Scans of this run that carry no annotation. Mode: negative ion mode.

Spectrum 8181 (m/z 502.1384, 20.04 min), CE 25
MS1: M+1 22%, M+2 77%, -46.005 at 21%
<peaks>
456.132(1000)
337.001(71)
220.853(223)
152.890(85)
140.119(76)
99.951(92)
</peaks>

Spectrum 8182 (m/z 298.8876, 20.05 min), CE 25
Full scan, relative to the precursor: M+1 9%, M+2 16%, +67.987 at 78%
<peaks>
276.829(71)
242.163(84)
104.952(265)
102.955(299)
94.924(1000)
82.987(65)
78.917(63)
</peaks>

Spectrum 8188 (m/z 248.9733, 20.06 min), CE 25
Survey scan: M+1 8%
<peaks>
248.973(1000)
112.984(22)
</peaks>

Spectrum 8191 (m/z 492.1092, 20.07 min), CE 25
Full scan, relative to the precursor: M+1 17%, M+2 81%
<peaks>
492.107(358)
473.999(69)
456.133(1000)
418.226(59)
383.102(130)
220.853(262)
92.926(78)
92.049(51)
</peaks>

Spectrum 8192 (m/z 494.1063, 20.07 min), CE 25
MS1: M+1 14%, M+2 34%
<peaks>
494.105(628)
458.129(1000)
456.132(359)
231.928(110)
222.850(282)
220.853(145)
206.793(100)
</peaks>

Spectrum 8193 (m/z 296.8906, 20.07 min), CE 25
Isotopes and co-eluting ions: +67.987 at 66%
<peaks>
102.956(523)
92.927(1000)
</peaks>

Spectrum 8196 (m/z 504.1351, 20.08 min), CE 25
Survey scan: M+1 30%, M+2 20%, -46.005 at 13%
<peaks>
458.129(1000)
407.688(106)
222.850(135)
127.602(111)
97.477(230)
85.159(89)
83.484(98)
</peaks>

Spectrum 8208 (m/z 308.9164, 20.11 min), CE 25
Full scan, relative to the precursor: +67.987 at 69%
<peaks>
220.853(232)
112.984(139)
104.952(1000)
</peaks>

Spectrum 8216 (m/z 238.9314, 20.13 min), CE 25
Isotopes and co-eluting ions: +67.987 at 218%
<peaks>
206.944(38)
195.139(122)
112.984(85)
102.956(1000)
</peaks>

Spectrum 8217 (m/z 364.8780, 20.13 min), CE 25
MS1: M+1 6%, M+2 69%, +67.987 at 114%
<peaks>
228.903(275)
204.991(117)
102.956(724)
92.927(1000)
</peaks>

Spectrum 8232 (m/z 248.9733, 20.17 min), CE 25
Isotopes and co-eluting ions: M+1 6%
<peaks>
248.973(1000)
112.984(14)
</peaks>

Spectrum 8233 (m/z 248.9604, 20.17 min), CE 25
<peaks>
112.984(1000)
</peaks>

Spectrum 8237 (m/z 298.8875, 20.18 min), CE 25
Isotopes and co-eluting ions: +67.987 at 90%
<peaks>
249.739(79)
104.952(289)
102.955(173)
94.924(1000)
88.899(67)
</peaks>

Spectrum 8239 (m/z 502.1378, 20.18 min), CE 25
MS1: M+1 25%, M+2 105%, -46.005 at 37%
<peaks>
456.133(1000)
327.890(103)
220.853(363)
116.384(83)
103.805(81)
97.479(437)
95.782(83)
95.538(79)
95.488(90)
85.482(82)
84.125(73)
79.637(98)
</peaks>

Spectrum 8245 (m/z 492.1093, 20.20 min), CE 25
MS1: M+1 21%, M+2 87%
<peaks>
492.111(356)
456.133(1000)
383.104(150)
381.104(119)
260.775(58)
220.854(274)
155.992(71)
142.038(78)
81.030(69)
</peaks>

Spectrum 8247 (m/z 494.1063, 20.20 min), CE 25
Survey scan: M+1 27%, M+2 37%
<peaks>
494.103(554)
458.128(1000)
456.132(547)
383.100(130)
339.261(125)
222.849(245)
171.996(105)
</peaks>

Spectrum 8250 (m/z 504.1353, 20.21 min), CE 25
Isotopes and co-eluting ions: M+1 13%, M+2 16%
<peaks>
458.130(1000)
357.320(148)
299.918(194)
231.932(269)
222.849(247)
77.902(133)
</peaks>

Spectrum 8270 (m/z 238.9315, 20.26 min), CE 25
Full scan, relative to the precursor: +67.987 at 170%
<peaks>
195.138(74)
112.984(89)
102.955(1000)
</peaks>

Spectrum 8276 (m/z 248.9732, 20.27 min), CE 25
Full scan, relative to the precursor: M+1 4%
<peaks>
248.973(1000)
112.984(10)
</peaks>

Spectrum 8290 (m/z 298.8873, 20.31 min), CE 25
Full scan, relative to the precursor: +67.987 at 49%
<peaks>
230.898(79)
212.856(80)
115.026(63)
104.952(282)
102.955(225)
94.924(1000)
83.978(86)
</peaks>

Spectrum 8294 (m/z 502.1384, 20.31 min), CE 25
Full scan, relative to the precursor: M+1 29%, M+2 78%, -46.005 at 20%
<peaks>
456.134(1000)
220.853(258)
180.184(121)
85.869(123)
</peaks>

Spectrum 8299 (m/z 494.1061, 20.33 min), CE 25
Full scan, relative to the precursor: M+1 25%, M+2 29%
<peaks>
494.105(823)
458.131(1000)
456.132(476)
257.738(119)
222.850(228)
221.903(201)
183.138(127)
102.955(151)
</peaks>

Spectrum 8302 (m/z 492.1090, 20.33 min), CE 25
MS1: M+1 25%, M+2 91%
<peaks>
492.111(485)
456.134(1000)
409.771(101)
220.853(351)
155.155(88)
140.964(98)
116.889(89)
</peaks>

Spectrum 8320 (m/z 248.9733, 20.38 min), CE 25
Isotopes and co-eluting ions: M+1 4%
<peaks>
248.973(1000)
112.984(9)
</peaks>

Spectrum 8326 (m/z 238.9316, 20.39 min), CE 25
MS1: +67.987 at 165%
<peaks>
206.942(32)
195.138(31)
192.945(31)
112.984(73)
102.955(1000)
</peaks>

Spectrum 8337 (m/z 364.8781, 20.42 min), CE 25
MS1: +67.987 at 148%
<peaks>
339.366(130)
270.276(154)
228.902(252)
208.844(139)
170.945(147)
149.912(125)
142.067(142)
126.141(152)
102.956(757)
92.927(1000)
</peaks>

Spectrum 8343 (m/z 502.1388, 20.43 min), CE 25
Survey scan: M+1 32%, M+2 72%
<peaks>
497.586(151)
461.489(171)
456.132(1000)
297.950(136)
220.852(158)
193.816(115)
181.030(141)
160.979(123)
</peaks>

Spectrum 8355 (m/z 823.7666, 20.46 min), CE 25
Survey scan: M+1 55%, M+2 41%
<peaks>
543.149(852)
242.676(809)
222.063(836)
121.554(805)
104.977(746)
97.478(1000)
</peaks>

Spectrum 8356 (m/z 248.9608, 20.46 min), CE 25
<peaks>
112.984(1000)
</peaks>

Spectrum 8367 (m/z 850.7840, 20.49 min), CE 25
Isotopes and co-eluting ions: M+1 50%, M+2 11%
<peaks>
475.750(92)
450.966(100)
442.892(168)
384.934(113)
374.907(364)
316.945(198)
306.920(856)
248.961(421)
238.954(113)
238.932(1000)
215.942(88)
180.973(224)
170.944(118)
153.077(93)
112.984(484)
102.956(490)
</peaks>

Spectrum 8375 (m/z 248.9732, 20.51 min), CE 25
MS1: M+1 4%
<peaks>
248.973(1000)
112.984(31)
</peaks>

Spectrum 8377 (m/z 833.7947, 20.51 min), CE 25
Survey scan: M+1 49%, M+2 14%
<peaks>
787.775(101)
769.211(61)
746.760(1000)
734.763(891)
389.364(62)
273.802(61)
194.199(71)
156.150(123)
112.984(144)
90.970(54)
</peaks>

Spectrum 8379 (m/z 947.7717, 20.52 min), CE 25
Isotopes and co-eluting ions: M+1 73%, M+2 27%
<peaks>
158.975(800)
115.919(1000)
100.932(332)
</peaks>

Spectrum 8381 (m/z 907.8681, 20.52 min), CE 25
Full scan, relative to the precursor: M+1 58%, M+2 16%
<peaks>
857.629(357)
148.213(348)
112.984(453)
97.482(1000)
97.475(975)
87.409(377)
</peaks>

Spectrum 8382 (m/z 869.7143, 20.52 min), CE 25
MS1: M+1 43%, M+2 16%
<peaks>
673.934(66)
490.399(61)
468.148(75)
409.213(65)
248.960(153)
231.166(63)
159.033(61)
140.824(86)
112.984(175)
104.938(60)
96.957(53)
80.915(1000)
78.917(266)
</peaks>

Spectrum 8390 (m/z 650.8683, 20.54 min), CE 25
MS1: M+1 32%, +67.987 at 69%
<peaks>
378.921(104)
310.931(396)
242.944(1000)
228.835(97)
182.071(87)
174.956(844)
78.955(76)
</peaks>

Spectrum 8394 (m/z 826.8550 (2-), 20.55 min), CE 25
<peaks>
506.404(138)
384.934(197)
338.946(135)
316.949(354)
263.122(118)
248.960(489)
220.261(105)
180.975(167)
165.269(109)
165.001(106)
156.312(112)
125.801(120)
118.276(131)
112.984(1000)
97.479(281)
</peaks>

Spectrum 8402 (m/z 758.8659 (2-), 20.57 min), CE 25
<peaks>
1123.926(176)
520.914(172)
384.936(250)
316.948(492)
248.961(542)
231.224(152)
141.145(150)
128.833(135)
119.696(132)
112.984(1000)
102.212(144)
97.478(689)
87.362(125)
</peaks>

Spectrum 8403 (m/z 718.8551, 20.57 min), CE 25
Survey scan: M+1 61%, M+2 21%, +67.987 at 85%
<peaks>
378.918(137)
328.855(98)
310.930(403)
302.825(93)
242.943(1000)
174.955(644)
112.985(110)
</peaks>

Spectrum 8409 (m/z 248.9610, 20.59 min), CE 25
<peaks>
112.984(1000)
</peaks>

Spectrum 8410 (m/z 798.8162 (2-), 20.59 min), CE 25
<peaks>
594.850(193)
526.867(433)
458.882(1000)
390.892(799)
322.905(996)
306.919(117)
254.917(286)
248.349(112)
243.886(100)
238.931(189)
186.771(139)
175.325(116)
171.132(110)
140.796(99)
122.414(107)
112.984(230)
97.478(421)
85.445(102)
</peaks>

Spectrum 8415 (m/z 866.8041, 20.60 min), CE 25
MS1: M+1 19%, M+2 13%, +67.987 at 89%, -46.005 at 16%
<peaks>
824.329(116)
594.861(137)
526.866(405)
458.880(799)
417.713(93)
390.893(1000)
322.904(889)
254.918(344)
238.930(92)
112.984(268)
75.908(107)
</peaks>

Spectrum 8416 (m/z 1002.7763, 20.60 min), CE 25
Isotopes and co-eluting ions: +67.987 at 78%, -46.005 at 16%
<peaks>
745.956(172)
594.855(342)
526.866(966)
458.880(995)
390.892(1000)
322.904(949)
252.284(177)
248.960(262)
112.984(496)
</peaks>

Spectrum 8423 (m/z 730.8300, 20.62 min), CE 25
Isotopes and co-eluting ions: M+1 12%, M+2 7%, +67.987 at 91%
<peaks>
610.957(55)
526.867(89)
458.879(413)
390.892(702)
322.905(1000)
254.916(417)
238.931(94)
210.927(54)
112.984(110)
102.955(77)
</peaks>

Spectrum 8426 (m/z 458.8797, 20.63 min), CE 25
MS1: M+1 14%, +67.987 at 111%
<peaks>
378.722(36)
322.904(248)
254.917(1000)
186.929(230)
167.805(34)
143.004(37)
</peaks>

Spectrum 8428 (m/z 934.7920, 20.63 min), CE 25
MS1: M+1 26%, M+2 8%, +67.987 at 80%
<peaks>
851.136(166)
594.855(273)
581.123(481)
526.867(996)
458.880(917)
390.891(1000)
322.904(991)
303.812(146)
254.917(281)
112.984(483)
93.067(162)
</peaks>

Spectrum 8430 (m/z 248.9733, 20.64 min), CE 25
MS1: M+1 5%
<peaks>
248.973(1000)
112.984(37)
</peaks>

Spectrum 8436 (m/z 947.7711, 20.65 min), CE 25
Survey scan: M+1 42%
<peaks>
870.712(142)
858.827(156)
777.081(139)
221.260(136)
158.975(927)
115.919(1000)
112.984(317)
100.932(282)
</peaks>

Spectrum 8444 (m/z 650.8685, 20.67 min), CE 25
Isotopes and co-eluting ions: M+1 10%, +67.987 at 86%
<peaks>
310.931(301)
242.944(1000)
174.955(954)
165.045(119)
139.837(121)
</peaks>

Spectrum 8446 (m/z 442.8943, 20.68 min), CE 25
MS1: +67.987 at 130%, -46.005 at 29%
<peaks>
239.808(185)
238.931(322)
212.792(205)
152.926(194)
128.162(176)
112.984(447)
102.956(1000)
</peaks>

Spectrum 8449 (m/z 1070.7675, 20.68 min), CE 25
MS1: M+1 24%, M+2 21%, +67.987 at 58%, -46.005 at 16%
<peaks>
632.901(637)
632.798(655)
594.856(673)
526.866(779)
508.060(579)
458.878(1000)
280.933(502)
</peaks>

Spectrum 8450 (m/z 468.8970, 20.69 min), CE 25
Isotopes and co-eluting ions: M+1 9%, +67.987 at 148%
<peaks>
227.676(163)
158.224(168)
112.985(1000)
97.479(252)
90.861(177)
88.084(195)
75.138(184)
</peaks>

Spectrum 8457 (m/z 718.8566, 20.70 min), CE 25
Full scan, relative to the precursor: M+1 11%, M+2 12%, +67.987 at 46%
<peaks>
624.987(152)
575.041(149)
506.555(154)
378.920(159)
310.930(389)
256.226(141)
242.943(1000)
174.955(775)
99.942(140)
</peaks>

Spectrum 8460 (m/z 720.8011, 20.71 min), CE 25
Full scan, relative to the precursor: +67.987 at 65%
<peaks>
555.286(319)
516.617(309)
406.224(331)
383.870(341)
380.863(780)
312.875(1000)
121.988(345)
</peaks>

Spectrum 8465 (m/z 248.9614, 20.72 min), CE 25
<peaks>
112.984(1000)
</peaks>

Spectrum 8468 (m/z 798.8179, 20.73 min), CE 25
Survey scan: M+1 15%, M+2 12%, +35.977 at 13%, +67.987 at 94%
<peaks>
597.962(108)
526.869(245)
458.879(407)
390.891(676)
322.904(1000)
254.916(264)
157.947(103)
140.885(99)
</peaks>

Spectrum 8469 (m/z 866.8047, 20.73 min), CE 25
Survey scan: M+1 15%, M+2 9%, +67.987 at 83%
<peaks>
671.057(138)
549.773(170)
526.869(317)
487.372(172)
458.879(801)
390.892(934)
376.089(148)
322.904(1000)
275.867(151)
254.918(305)
135.014(130)
112.984(275)
</peaks>

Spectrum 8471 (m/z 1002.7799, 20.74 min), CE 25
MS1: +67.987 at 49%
<peaks>
979.110(425)
526.866(624)
481.024(423)
458.881(1000)
390.892(906)
322.906(847)
112.984(698)
76.902(325)
</peaks>

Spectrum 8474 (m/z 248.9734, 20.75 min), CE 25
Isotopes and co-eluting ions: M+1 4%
<peaks>
248.973(1000)
112.984(30)
</peaks>

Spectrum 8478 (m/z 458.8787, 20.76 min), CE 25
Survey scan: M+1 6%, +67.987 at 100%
<peaks>
344.893(66)
322.906(186)
254.917(1000)
186.928(252)
186.915(42)
89.963(37)
89.955(46)
83.087(36)
</peaks>

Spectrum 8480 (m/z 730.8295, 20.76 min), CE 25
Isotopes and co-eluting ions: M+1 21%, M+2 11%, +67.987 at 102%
<peaks>
536.261(109)
526.867(156)
458.878(189)
390.892(701)
348.981(118)
322.903(1000)
306.918(117)
254.917(470)
225.791(122)
112.984(109)
</peaks>

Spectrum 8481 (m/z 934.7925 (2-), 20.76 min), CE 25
<peaks>
1743.830(384)
596.498(373)
594.852(567)
526.869(1000)
518.697(318)
458.880(823)
390.893(789)
322.906(366)
160.100(268)
140.468(301)
112.984(461)
107.443(314)
97.478(976)
</peaks>

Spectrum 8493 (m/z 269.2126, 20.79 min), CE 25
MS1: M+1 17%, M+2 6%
<peaks>
269.212(1000)
251.164(76)
188.833(84)
</peaks>

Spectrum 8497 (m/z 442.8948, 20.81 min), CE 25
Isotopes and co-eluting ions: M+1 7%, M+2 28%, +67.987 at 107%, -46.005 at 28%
<peaks>
416.209(216)
337.025(202)
238.931(214)
148.112(183)
112.984(295)
102.955(1000)
</peaks>

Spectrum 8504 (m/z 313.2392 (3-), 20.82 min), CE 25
<peaks>
915.688(290)
513.953(298)
313.239(1000)
269.214(283)
248.973(442)
244.888(569)
202.379(247)
176.900(351)
107.689(231)
97.476(362)
96.730(226)
75.007(912)
</peaks>

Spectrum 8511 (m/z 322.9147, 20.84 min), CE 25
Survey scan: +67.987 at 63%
<peaks>
270.055(103)
254.922(935)
221.993(92)
186.941(386)
186.929(1000)
108.907(84)
95.859(92)
</peaks>

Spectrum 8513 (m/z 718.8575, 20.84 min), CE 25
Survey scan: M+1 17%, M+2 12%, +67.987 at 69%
<peaks>
548.191(200)
378.920(282)
310.932(368)
303.325(234)
242.944(1000)
174.956(546)
112.984(276)
</peaks>

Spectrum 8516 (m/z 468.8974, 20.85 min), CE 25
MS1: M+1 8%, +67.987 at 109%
<peaks>
354.159(459)
197.286(438)
112.984(1000)
97.479(526)
</peaks>

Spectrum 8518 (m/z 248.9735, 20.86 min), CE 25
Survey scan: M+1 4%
<peaks>
248.973(1000)
112.984(26)
</peaks>

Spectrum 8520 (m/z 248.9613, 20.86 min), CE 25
<peaks>
112.984(1000)
</peaks>

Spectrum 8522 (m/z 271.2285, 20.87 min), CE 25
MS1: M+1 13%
<peaks>
271.228(1000)
251.921(140)
215.265(147)
154.150(119)
138.084(150)
119.955(118)
</peaks>

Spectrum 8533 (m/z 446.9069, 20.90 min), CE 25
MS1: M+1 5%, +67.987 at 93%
<peaks>
242.944(280)
177.055(103)
174.955(1000)
125.532(97)
124.253(119)
97.478(156)
</peaks>

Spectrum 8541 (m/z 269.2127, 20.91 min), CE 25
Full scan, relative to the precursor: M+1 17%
<peaks>
269.213(1000)
247.125(84)
</peaks>

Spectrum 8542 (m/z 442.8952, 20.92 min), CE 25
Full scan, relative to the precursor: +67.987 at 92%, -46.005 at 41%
<peaks>
424.671(343)
238.932(443)
150.786(246)
102.955(1000)
97.475(281)
</peaks>

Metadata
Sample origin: Homo sapiens
Acquired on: Thermo Q Exactive Orbitrap
Study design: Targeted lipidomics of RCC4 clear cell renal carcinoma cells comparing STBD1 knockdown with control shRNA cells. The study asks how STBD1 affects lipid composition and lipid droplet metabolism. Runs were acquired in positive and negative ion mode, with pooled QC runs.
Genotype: STBD1 knockdown (shSTBD1)
Medium: DMEM with 10% fetal bovine serum
Method: negative ion mode
Material: renal cancer cells
Strain: RCC4
Extract: methanol-chloroform lipid extraction
Study: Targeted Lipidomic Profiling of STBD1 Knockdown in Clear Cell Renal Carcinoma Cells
